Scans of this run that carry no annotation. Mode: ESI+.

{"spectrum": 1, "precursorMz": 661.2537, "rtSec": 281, "peaks": [[619.2402,100],[620.2416,47],[621.2413,29],[559.2190,20],[661.2476,19],[560.2174,8],[561.2321,8],[588.2163,7],[587.2059,5],[602.0228,4],[472.1730,3],[622.2399,3],[531.2352,3],[619.1310,2],[629.2221,2]]}

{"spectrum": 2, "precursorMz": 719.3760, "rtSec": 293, "peaks": [[409.1653,100],[333.2026,53],[410.1666,26],[411.1744,6],[334.2023,5],[463.1500,3],[387.1258,3],[306.2240,2],[145.0888,2],[124.0665,2],[297.1975,2],[461.1450,2],[258.0970,2],[351.1673,2],[376.1948,2],[647.9069,2],[123.0403,2],[335.1991,2],[301.1275,2],[345.1526,2],[159.0789,2],[239.1759,2],[329.1594,2]]}

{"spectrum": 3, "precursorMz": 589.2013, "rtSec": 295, "peaks": [[589.1987,100],[300.9919,49],[282.9793,41],[264.9708,23],[307.1583,20],[558.0122,18],[289.1464,15],[464.1351,11],[363.1837,9],[375.0264,8],[301.9985,8],[282.9292,8],[465.1410,7],[201.0074,7],[240.9662,7],[529.1734,6],[587.4204,6],[283.9804,6],[559.0231,6],[219.0179,6],[143.0023,6],[182.9976,6],[161.0152,6],[461.1370,5],[144.9832,5],[572.1963,5],[195.0954,5],[554.1880,4]]}

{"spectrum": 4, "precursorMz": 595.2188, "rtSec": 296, "peaks": [[180.1029,100],[595.2171,29],[303.1693,14],[181.1097,9],[470.2700,7],[304.1727,6],[345.1821,5],[305.1879,4],[161.1303,4],[121.0944,4],[288.9846,3],[124.0778,3],[379.0233,3],[284.9977,3],[321.0752,3],[335.0102,3],[439.2036,3],[96.0834,3],[95.0522,3],[129.0756,3],[466.2426,3],[275.1015,3],[115.9534,2],[191.1775,2],[592.3622,2],[357.0960,2],[593.4177,2],[512.3578,2]]}

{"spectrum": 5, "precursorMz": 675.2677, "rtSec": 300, "peaks": [[633.2570,100],[634.2601,46],[675.2623,28],[635.2574,23],[573.2383,22],[601.2274,12],[672.3249,10],[574.2423,8],[603.2162,5],[673.3346,5],[575.2360,5],[604.2478,4],[636.2695,3],[602.2272,3],[657.2764,3],[472.1791,3],[509.2666,3],[634.1387,3],[355.1846,3],[576.2394,3],[213.1046,3],[634.1882,3],[138.0533,3],[176.1103,3],[328.2589,2],[556.1969,2],[446.7180,2],[120.0831,2]]}

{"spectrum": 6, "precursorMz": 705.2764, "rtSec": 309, "peaks": [[705.2776,100],[690.2490,6],[646.2619,6],[647.2553,5],[629.2614,4],[540.1650,4],[687.2656,4],[572.1797,4],[602.0187,4],[616.2430,4],[587.2437,4],[615.2172,4],[691.2600,4],[648.2717,3],[676.2560,3],[644.0012,3],[161.2004,3],[587.1688,3],[400.1362,3],[675.2120,3],[609.1633,3],[487.2174,3],[599.2202,3],[613.2081,3],[630.2544,3],[351.1685,3],[398.1473,3],[401.1493,3]]}

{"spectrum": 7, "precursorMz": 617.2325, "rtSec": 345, "peaks": [[617.2318,100],[300.9907,49],[282.9796,27],[335.1890,24],[317.1776,21],[264.9698,18],[391.2154,8],[375.0256,8],[557.2070,8],[540.0026,7],[246.9549,5],[201.0063,5],[182.9966,5],[318.1851,5],[240.9676,4],[219.0196,4],[599.2290,4],[357.0167,4],[301.9999,3],[266.9698,3],[179.0230,3],[254.9862,3],[558.0139,2],[242.9851,2],[489.1778,2],[162.9934,2],[393.9665,2],[161.0115,2]]}

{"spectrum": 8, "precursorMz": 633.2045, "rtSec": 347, "peaks": [[333.1501,100],[335.2562,31],[372.9865,24],[374.9883,22],[336.2599,16],[371.9825,16],[407.1894,16],[334.1569,15],[298.9556,14],[331.1472,13],[314.9618,12],[198.9677,11],[311.2678,11],[270.9458,11],[354.9771,10],[335.1548,9],[280.9469,9],[245.9838,9],[262.9375,8],[216.9772,8],[373.9910,8],[332.1465,8],[363.2457,7],[615.1943,7],[205.0491,7],[392.9934,7],[206.9871,7],[313.0971,6]]}

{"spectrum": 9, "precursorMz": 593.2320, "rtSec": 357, "peaks": [[593.2327,100],[300.9871,74],[282.9799,50],[311.1874,32],[375.0297,19],[329.2057,13],[293.1798,11],[264.9639,10],[219.0200,9],[246.9596,8],[465.1690,8],[367.2148,8],[533.2077,7],[217.0411,7],[159.0005,7],[150.0848,7],[312.1918,7],[335.2106,6],[143.0024,6],[299.0688,6],[246.9924,6],[240.9721,6],[98.9772,6],[242.9834,6],[271.2050,6],[301.1509,6],[288.0544,6],[457.2699,6]]}

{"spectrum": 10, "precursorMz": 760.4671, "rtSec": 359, "peaks": [[760.4598,100],[292.1907,11],[184.0714,6],[721.9529,6],[215.1340,4],[623.0276,4],[167.0604,4],[510.2864,4],[318.3047,4],[161.1310,3],[189.1355,3],[162.1163,3],[293.1920,3],[461.3321,3],[107.0838,3],[233.0302,3],[242.7487,3],[233.0665,3],[510.0900,3],[567.2020,3],[143.0368,3],[594.3235,3],[109.0672,3],[253.1464,3],[335.2104,3],[583.1462,3],[622.0453,3],[536.1913,3]]}

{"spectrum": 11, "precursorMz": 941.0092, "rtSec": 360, "peaks": [[187.1080,100],[188.1110,16],[129.1033,14],[209.0903,10],[136.0721,7],[298.1407,7],[316.1440,6],[210.0945,5],[499.3066,5],[550.2360,5],[622.0247,5],[720.3467,5],[86.0984,4],[472.2101,4],[186.1338,4],[410.2546,4],[101.0651,4],[428.2538,4],[143.1186,4],[214.1374,4],[500.3036,4],[329.1856,4],[607.2713,4],[399.1819,4],[463.2155,4],[717.3885,4],[329.2158,4],[847.4271,4]]}

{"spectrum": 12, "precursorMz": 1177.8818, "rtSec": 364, "peaks": [[357.2784,100],[358.2818,26],[375.2889,15],[785.5900,8],[339.2686,6],[786.5909,4],[376.2935,4],[359.2851,3]]}

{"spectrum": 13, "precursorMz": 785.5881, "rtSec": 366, "peaks": [[357.2783,100],[358.2805,27],[355.2643,18],[373.2735,10],[339.2670,9],[356.2645,7],[337.2512,5],[195.1387,5],[215.1800,4],[189.1658,4],[374.2721,4],[247.1702,3],[359.2857,3],[221.1546,3],[338.2531,3],[275.1992,2],[243.2117,2],[340.2737,2],[261.1878,2],[201.1633,2],[229.1949,2]]}

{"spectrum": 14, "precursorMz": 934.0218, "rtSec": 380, "peaks": [[187.1062,100],[484.2232,91],[371.1393,71],[597.3093,40],[485.2264,25],[456.2276,22],[183.1490,21],[343.1450,20],[737.3647,18],[242.1510,18],[372.1431,16],[211.1409,14],[598.3027,14],[274.0885,13],[209.0879,13],[499.2846,12],[826.4114,12],[171.1145,12],[341.2184,11],[685.3377,11],[143.1165,11],[612.3616,11],[129.1022,11],[373.1385,11],[457.2261,10],[260.1593,10],[684.3475,9],[188.1108,9]]}

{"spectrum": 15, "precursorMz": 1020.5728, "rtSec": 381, "peaks": [[299.2570,100],[440.2778,78],[422.2675,26],[441.2786,23],[379.2247,13],[300.2642,12],[245.2250,11],[216.0639,9],[423.2555,8],[377.2702,7],[268.2650,7],[302.1159,7],[301.2705,6],[626.2628,6],[383.3305,6],[619.2448,6],[199.0685,6],[300.2067,5],[380.2281,5],[173.0835,5],[299.2049,5],[440.1916,5],[625.2775,5],[463.0442,4],[264.2399,4],[379.1907,4],[899.0897,4],[177.0486,4]]}

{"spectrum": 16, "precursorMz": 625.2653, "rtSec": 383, "peaks": [[622.0284,100],[623.0308,33],[540.0053,16],[477.9898,7],[558.0170,5],[541.0071,5],[625.2634,5],[393.9701,4],[475.9938,4],[455.9870,4],[415.9719,2],[331.9542,2],[413.9766,2]]}

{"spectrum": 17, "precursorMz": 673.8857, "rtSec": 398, "peaks": [[673.8835,100],[515.3126,62],[416.3536,60],[313.2702,58],[239.2376,44],[314.2741,26],[161.1310,24],[417.3466,24],[255.2066,22],[347.1658,21],[240.2406,17],[665.3806,17],[151.1467,15],[162.0767,15],[165.1246,13],[664.8700,13],[127.0368,13],[347.0981,13],[109.0946,12],[145.0456,11],[147.1193,11],[416.2608,11],[257.2388,10],[159.1096,10],[331.1880,10],[446.1985,9],[313.6877,9],[83.0896,9]]}

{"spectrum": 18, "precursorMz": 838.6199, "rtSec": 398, "peaks": [[838.6190,100],[255.2100,14],[161.1333,7],[695.4860,7],[261.2202,6],[598.4487,5],[821.6213,5],[114.0911,4],[820.5983,4],[255.1778,4],[835.4728,3],[135.1163,3],[109.1024,3],[307.2293,3],[483.2429,2],[696.5154,2],[243.2143,2],[291.2017,2],[491.2269,2],[262.2277,2],[275.2040,2],[107.0877,2],[147.1185,2],[204.0690,2],[173.1351,2],[273.2181,2],[469.2288,2],[127.1099,2]]}

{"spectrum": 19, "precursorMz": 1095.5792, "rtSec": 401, "peaks": [[539.2869,100],[239.2372,28],[540.2913,26],[313.2731,12],[191.0006,8],[541.2894,8],[209.0121,4],[240.2400,4],[257.2475,4],[111.0443,2]]}

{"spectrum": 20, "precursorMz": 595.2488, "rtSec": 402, "peaks": [[595.2476,100],[300.9905,50],[282.9781,40],[331.2152,25],[264.9692,22],[313.2060,16],[375.0236,13],[182.9963,11],[201.0082,9],[369.2291,8],[219.0188,7],[535.2166,5],[357.0137,5],[387.2393,5],[161.0102,5],[162.9924,5],[295.1900,4],[332.2214,4],[559.2291,4],[240.9723,4],[246.9572,4],[302.9961,4],[577.2382,4],[301.9908,4],[296.9951,3],[507.2359,3],[536.2321,3],[242.9879,3]]}

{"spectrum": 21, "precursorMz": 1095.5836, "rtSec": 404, "peaks": [[539.2877,100],[239.2370,30],[537.3018,27],[540.2915,26],[313.2730,13],[538.3074,12],[541.2876,7],[191.0010,6],[240.2411,5],[209.0120,3],[257.2470,3],[314.2744,3],[127.0407,2]]}

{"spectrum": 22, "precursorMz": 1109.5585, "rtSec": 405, "peaks": [[595.2449,100],[313.2722,32],[596.2516,28],[239.2363,23],[1109.5535,21],[331.2881,15],[613.2526,14],[597.2421,10],[155.0721,5],[614.2658,4],[257.2477,4],[537.3148,3],[331.2597,3],[539.2933,3],[595.1116,3],[596.1522,2],[301.0114,2],[331.2142,2],[111.0465,2]]}

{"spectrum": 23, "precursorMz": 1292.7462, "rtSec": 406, "peaks": [[1292.7450,100],[396.3256,26],[414.3413,22],[155.0710,14],[397.3278,12],[253.1895,12],[1173.5071,9],[423.2819,9],[415.3362,8],[601.2659,8],[733.4589,7],[837.5923,7],[313.2671,7],[97.0330,7],[99.0475,7],[203.0962,7],[141.0607,6],[205.1092,6],[254.1937,6],[109.0994,6],[145.0910,6],[127.1132,5],[194.1618,5]]}

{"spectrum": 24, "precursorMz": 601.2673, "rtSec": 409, "peaks": [[601.2629,100],[270.9935,6],[599.2380,4],[365.1206,3],[377.2573,2],[270.9529,2],[203.1332,2],[282.9775,2],[147.1176,2],[345.0291,2],[507.3527,2],[198.9595,2],[304.9799,2],[152.0748,2],[339.2826,2],[368.3069,2],[297.1338,2],[277.0247,2],[105.0654,2],[235.1555,2],[237.1711,2],[299.2010,2],[379.2885,2],[195.1027,2],[225.1318,2],[269.1303,2],[503.2460,2],[580.2373,2]]}

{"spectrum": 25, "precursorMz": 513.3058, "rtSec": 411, "peaks": [[191.1068,100],[313.2539,99],[261.2210,87],[173.1336,82],[511.3379,77],[467.3936,72],[508.2292,69],[320.8955,67],[511.3107,64],[257.1593,61],[189.1558,61],[414.1820,61],[209.0752,60],[121.0793,59],[207.1240,59],[81.0648,58],[137.0479,58],[287.1033,58],[91.0548,56],[374.1869,56],[456.3207,56]]}

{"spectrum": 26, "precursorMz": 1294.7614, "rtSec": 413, "peaks": [[1294.7574,100],[416.3517,14],[398.3421,8],[255.2106,7],[838.6181,6],[417.3569,5],[405.2650,4],[273.2201,4],[155.0677,3],[839.6210,3],[677.3697,3],[423.2725,3],[387.2504,2],[261.2211,2],[369.2420,2],[695.4769,2],[399.3463,2],[145.0480,2],[370.2516,1],[696.4993,1],[1162.7155,1],[159.1204,1],[840.6233,1],[277.2202,1],[243.2155,1],[1276.7408,1],[114.0931,1],[1277.7634,1]]}

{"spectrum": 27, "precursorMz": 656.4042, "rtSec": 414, "peaks": [[313.2742,100],[416.3547,85],[239.2352,56],[314.2786,24],[417.3536,24],[161.1331,21],[240.2420,15],[649.8706,14],[255.2143,14],[145.0486,12],[257.2494,10],[479.1281,10],[331.2854,9],[622.0273,8],[126.1301,8],[239.2039,7],[127.0381,7],[261.2226,7],[650.3706,7],[321.0485,6],[147.1155,6],[109.0938,6],[258.2480,6],[124.1083,6],[243.2071,6],[241.0711,5],[293.0604,5],[347.1768,5]]}

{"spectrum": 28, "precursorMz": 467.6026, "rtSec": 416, "peaks": [[149.0964,100],[189.1275,94],[275.1521,62],[150.0992,19],[175.1083,16],[349.1691,12],[190.1302,11],[203.1490,11],[411.3641,10],[239.1310,10],[393.9751,9],[257.1433,9],[174.1043,8],[193.0769,7],[163.1154,7],[145.1028,6],[201.1242,5],[123.1153,5],[187.1479,5],[163.0163,5],[108.0622,5],[276.1653,5],[302.1813,5],[165.1239,5],[221.2245,5],[415.9739,5],[321.0385,5],[352.9338,5]]}

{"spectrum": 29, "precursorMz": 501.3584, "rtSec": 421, "peaks": [[501.3572,100],[317.1779,23],[218.9921,23],[499.3462,22],[337.2724,19],[257.0164,12],[182.9708,9],[164.9637,9],[200.9877,9],[335.1946,9],[220.9900,8],[190.9630,7],[318.1860,5],[255.1161,4],[139.1080,4],[132.1040,4],[203.0678,4],[453.1252,4],[471.1927,4],[498.3241,4],[443.1970,4],[239.0796,4],[336.1943,4],[338.2753,4],[415.3129,4],[481.2086,4],[186.0750,4],[173.0758,4]]}

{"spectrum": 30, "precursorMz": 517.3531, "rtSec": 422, "peaks": [[517.3491,100],[459.2475,21],[156.1406,12],[499.3432,11],[269.0983,8],[225.0417,8],[157.1051,7],[339.2179,7],[145.0484,7],[515.3221,6],[272.9808,6],[515.3718,6],[287.0403,5],[241.0534,5],[219.0284,5],[104.1051,5],[165.0925,5],[179.0715,5],[146.9693,5],[373.2141,5],[225.0209,5],[158.0164,5],[388.2211,5],[177.1710,5],[296.0616,5],[350.9586,5],[147.0810,5],[209.0784,5]]}

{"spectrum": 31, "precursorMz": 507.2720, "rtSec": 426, "peaks": [[195.0022,100],[313.2752,61],[507.2654,53],[176.9910,29],[415.2253,17],[196.0027,13],[269.0378,12],[314.2820,10],[119.0831,7],[433.2457,7],[190.9677,6],[231.0277,6],[489.2568,6],[344.1471,6],[505.2274,6],[137.0644,6],[93.0664,6],[115.0310,6],[170.9811,6],[217.1486,6],[197.0057,5],[433.1755,5],[237.2254,5],[371.1471,5],[247.0348,5],[462.1598,5],[239.1418,5],[161.1342,5]]}

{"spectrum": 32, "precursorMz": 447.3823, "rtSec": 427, "peaks": [[149.0974,100],[189.1273,85],[365.1410,22],[419.1776,21],[150.1003,17],[175.1112,16],[437.1926,12],[420.1786,11],[161.1362,10],[411.3618,10],[203.1453,10],[190.1298,9],[123.1188,8],[401.1724,7],[204.9769,7],[188.1158,7],[155.0854,7],[311.2519,7],[115.9802,6],[208.1656,6],[323.2477,6],[119.0867,6],[179.1422,6],[191.1315,6],[202.1292,6],[225.1470,6],[335.2657,6],[437.1458,5]]}

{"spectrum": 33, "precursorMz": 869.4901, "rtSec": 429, "peaks": [[335.2581,100],[545.3859,66],[211.1342,50],[336.2631,32],[193.1232,31],[546.3907,21],[267.1613,21],[689.4247,17],[429.2195,16],[285.1701,11],[261.2186,9],[527.3881,7],[337.2650,6],[109.0972,6],[268.1578,6],[430.2044,6],[671.4125,5],[147.1144,5],[209.1523,5],[194.1266,5],[111.0771,5],[337.1724,5],[135.1084,5],[235.1262,5],[149.1277,5],[690.4333,5],[279.2311,4],[355.1823,4]]}

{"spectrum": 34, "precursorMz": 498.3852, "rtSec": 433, "peaks": [[236.1498,100],[184.0732,32],[498.3787,29],[237.1503,16],[335.1893,8],[104.1073,7],[480.3680,6],[125.0033,5],[481.3761,5],[218.9949,4],[317.1745,4],[336.1933,4],[162.1234,4],[133.1007,4],[337.2701,4],[137.0582,3],[209.0736,3],[367.3024,3],[257.0070,3],[177.0902,3],[472.1952,3],[271.2343,3],[313.2745,3],[141.0670,3],[144.0869,3],[151.0779,3],[215.0248,3],[273.1635,3]]}

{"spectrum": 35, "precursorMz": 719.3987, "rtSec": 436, "peaks": [[719.3951,100],[491.2620,21],[469.2062,11],[492.2637,7],[307.2272,2],[251.1288,2],[470.2130,2],[469.2855,1],[285.0994,1],[557.3489,1],[121.1040,1],[193.1242,1],[243.0860,1],[493.2673,1],[97.0309,1],[491.1909,1],[93.0714,1],[215.1781,1],[185.0407,1],[161.1330,1],[279.1710,1],[622.0334,1],[95.0878,1],[128.0438,1],[251.1985,1],[303.1112,1],[123.1109,1],[313.1651,1]]}

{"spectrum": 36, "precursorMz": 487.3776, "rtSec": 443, "peaks": [[487.3736,100],[337.2041,66],[204.9794,58],[186.9666,34],[473.1933,31],[319.1916,21],[168.9559,16],[150.9480,15],[338.2139,14],[242.9928,11],[431.1853,9],[228.9778,9],[469.2028,8],[245.0105,8],[455.1901,8],[320.1942,8],[419.1742,7],[401.1634,7],[474.2035,7],[190.9618,6],[172.9516,6],[230.9927,5],[192.9607,5],[355.2135,5],[427.1964,5],[340.9022,5],[206.9742,4],[445.1934,4]]}

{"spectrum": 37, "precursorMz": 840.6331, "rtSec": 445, "peaks": [[840.6281,100],[255.2088,16],[161.1360,14],[269.1697,9],[823.6155,9],[401.1868,8],[203.0443,7],[494.2331,7],[144.1392,7],[501.3585,7],[598.4306,7],[581.6624,6],[746.8554,6],[416.3475,6],[257.2029,6],[275.1575,6],[302.1831,6],[493.2173,6],[525.1833,6],[255.1686,6],[473.1176,6],[288.2172,6],[237.1518,6],[287.2386,6],[704.5001,5],[713.3568,5],[821.2998,5],[838.6135,5]]}

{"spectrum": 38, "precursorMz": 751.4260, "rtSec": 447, "peaks": [[751.4238,100],[491.2609,20],[501.2328,10],[492.2646,7],[283.1445,6],[284.1620,3],[501.1726,3],[493.2838,3],[571.3553,3],[749.4551,3],[184.0764,3],[514.1338,2],[291.2010,2],[281.1723,2],[243.0898,2],[539.9996,2],[195.1341,2],[366.2461,2],[308.0990,2],[502.2358,2],[223.1293,2],[104.1070,2],[221.1511,2],[457.3348,2],[290.1738,2],[171.1189,2],[749.4036,2],[349.1800,2]]}

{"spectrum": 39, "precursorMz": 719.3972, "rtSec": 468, "peaks": [[719.3980,100],[441.1727,18],[519.2933,9],[717.3780,5],[491.2649,3],[469.2009,3],[520.2913,3],[442.1767,3],[492.2634,2],[145.1023,2],[161.1295,2],[171.1182,2],[557.3492,2],[333.2380,1],[223.0915,1],[243.0853,1],[307.2263,1],[335.2516,1],[97.0206,1],[95.0845,1],[313.2816,1],[249.1087,1],[349.1716,1],[223.1665,1],[471.2118,1],[145.0502,1],[101.0225,1],[176.9766,1]]}

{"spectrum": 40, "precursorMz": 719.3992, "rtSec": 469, "peaks": [[719.3986,100],[441.1740,15],[519.2920,10],[717.3856,8],[442.1789,4],[520.2993,3],[491.2635,3],[259.2065,1],[335.2567,1],[557.3396,1],[243.0803,1],[492.2637,1],[249.1076,1],[337.2756,1],[497.3075,1],[443.1743,1],[467.1849,1],[539.3806,1],[109.1020,1],[119.0842,1],[165.0936,1],[185.0458,1],[258.1347,1],[223.0931,1],[323.2661,1],[469.1995,1],[334.2440,1],[260.2068,1]]}

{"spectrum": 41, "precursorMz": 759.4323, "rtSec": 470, "peaks": [[759.4301,100],[535.2868,18],[184.0743,14],[465.2109,14],[536.2893,5],[337.2737,4],[502.2307,3],[501.2370,3],[147.1147,3],[301.1648,3],[466.2180,3],[317.2096,3],[249.1885,3],[218.9892,3],[757.4379,3],[289.2129,2],[145.1045,2],[183.0401,2],[597.3385,2],[257.0176,2],[449.7181,2],[743.3865,2],[597.3898,2],[165.1568,2],[261.2038,2],[301.2769,2],[465.1098,2],[273.1970,2]]}

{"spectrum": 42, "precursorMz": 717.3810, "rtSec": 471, "peaks": [[717.3806,100],[491.2602,30],[492.2714,9],[249.1119,8],[467.1896,8],[441.1734,6],[281.1787,4],[469.2047,3],[337.2677,3],[239.1284,3],[135.1202,3],[555.3182,2],[189.1300,2],[251.1051,2],[519.3035,2],[433.1807,2],[335.2557,2],[183.0741,2],[105.0547,2],[333.2466,2],[519.2690,2],[125.0591,2],[307.2383,2],[468.1804,2],[361.2362,2],[208.0899,2],[387.1944,2],[409.2445,2]]}

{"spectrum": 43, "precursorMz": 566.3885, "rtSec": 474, "peaks": [[165.0918,100],[427.3604,14],[166.0946,11],[205.1221,7],[191.1068,4],[428.3594,3],[177.0912,3],[179.1064,3],[151.0746,2],[358.2858,2]]}

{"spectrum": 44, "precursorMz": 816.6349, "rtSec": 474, "peaks": [[816.6332,100],[255.2100,25],[239.2353,10],[161.1310,9],[401.2855,7],[673.4965,5],[798.6118,5],[256.2112,5],[273.2222,3],[336.2615,3],[507.2534,3],[799.6290,3],[373.1870,3],[165.0917,3],[136.1204,3],[383.3074,2],[229.1388,2],[507.2248,2],[114.0888,2],[180.1004,2],[241.1899,2],[285.2581,2],[393.2034,2],[240.2375,2],[113.1189,2],[335.2581,2],[738.9880,2],[402.2877,2]]}

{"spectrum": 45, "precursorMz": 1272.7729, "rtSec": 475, "peaks": [[1272.7825,100],[401.2906,22],[239.2379,19],[255.2090,17],[416.3519,15],[155.0716,11],[398.3447,9],[417.3654,7],[145.0502,6],[816.6578,6],[399.3413,5],[402.3146,5],[674.4937,5],[439.2316,4],[144.1454,4],[273.2316,4],[817.6221,4],[418.3532,4],[816.6039,4],[411.1474,4],[357.1766,4],[1039.3206,4],[211.0229,4],[190.0491,4],[127.0411,3],[641.1959,3],[1140.7358,3],[382.1272,3]]}

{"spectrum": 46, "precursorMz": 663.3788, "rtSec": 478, "peaks": [[663.3692,100],[491.2629,21],[229.1562,20],[413.1785,11],[622.0209,10],[230.1546,8],[307.2329,5],[161.1301,5],[233.1854,5],[385.1793,5],[283.1483,4],[492.2752,4],[131.0867,4],[469.2745,4],[195.1023,4],[493.2895,4],[374.3058,4],[341.3120,4],[246.9898,4],[135.1210,3],[162.0411,3],[295.2166,3],[341.2155,3],[387.1675,3],[219.0746,3],[188.1186,3],[498.1458,3],[211.1438,3]]}

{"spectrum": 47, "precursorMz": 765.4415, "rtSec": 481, "peaks": [[765.4410,100],[491.2621,16],[297.1691,8],[515.2450,7],[492.2704,6],[663.3632,5],[763.4460,3],[763.4037,2],[147.1236,2],[295.1615,2],[243.0865,2],[733.7479,2],[469.2770,2],[747.4197,2],[313.2785,2],[517.2605,2],[252.9988,2],[485.2610,2],[297.1255,2],[239.2372,2],[453.2512,2],[278.0281,2],[335.2560,2],[97.0254,2],[307.2213,2],[85.0271,2],[339.9577,2],[279.1650,2]]}

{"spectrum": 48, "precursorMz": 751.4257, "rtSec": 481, "peaks": [[751.4281,100],[473.2019,14],[519.2813,14],[295.1145,11],[481.2919,10],[427.1252,8],[361.2370,8],[183.0728,7],[291.1941,7],[402.9872,6],[532.3801,6],[195.1223,6],[279.1566,6],[180.1030,6],[314.9092,6],[401.1146,6],[192.0389,6],[257.0060,6],[388.8717,6],[313.1483,5],[589.3305,5],[384.7863,5],[517.1423,5]]}

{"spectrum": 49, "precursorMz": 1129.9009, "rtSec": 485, "peaks": [[359.2938,100],[360.2981,24],[341.2832,14],[323.2722,5],[195.1378,4],[209.1545,3],[342.2874,3],[361.3017,3],[149.1326,3],[263.2002,3],[249.1835,3],[223.1692,3],[177.1646,3],[163.1485,3],[245.2248,2],[191.1793,2],[169.1234,2],[237.1865,2]]}

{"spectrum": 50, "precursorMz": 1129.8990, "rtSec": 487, "peaks": [[359.2940,100],[360.2974,24],[341.2837,15],[323.2733,5],[195.1382,4],[342.2876,4],[249.1850,3],[209.1538,3],[361.3005,3],[263.2007,3],[149.1324,3],[245.2263,3],[163.1484,3],[223.1692,3],[177.1638,3],[191.1791,2],[169.1224,2]]}

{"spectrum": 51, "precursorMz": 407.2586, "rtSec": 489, "peaks": [[112.9988,100],[169.0267,71],[225.0428,33],[299.0629,10],[223.0623,10],[227.0053,9],[300.0614,9],[131.0070,8],[149.0606,7],[112.9734,6],[345.2195,6],[246.0551,6],[162.1247,6],[221.0955,6],[349.1635,6],[86.0896,5],[177.0274,5],[123.1214,5],[290.9278,5],[223.0366,5],[229.0255,5],[271.1534,5],[238.0912,5],[168.0572,5],[187.0754,5],[189.1138,5],[213.1561,5],[302.0581,5]]}

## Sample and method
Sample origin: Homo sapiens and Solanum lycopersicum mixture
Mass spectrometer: maXis
Material: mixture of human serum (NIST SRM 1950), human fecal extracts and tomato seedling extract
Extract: 70/30 methanol/water, SPE Oasis HLB
Serum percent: 0
Project: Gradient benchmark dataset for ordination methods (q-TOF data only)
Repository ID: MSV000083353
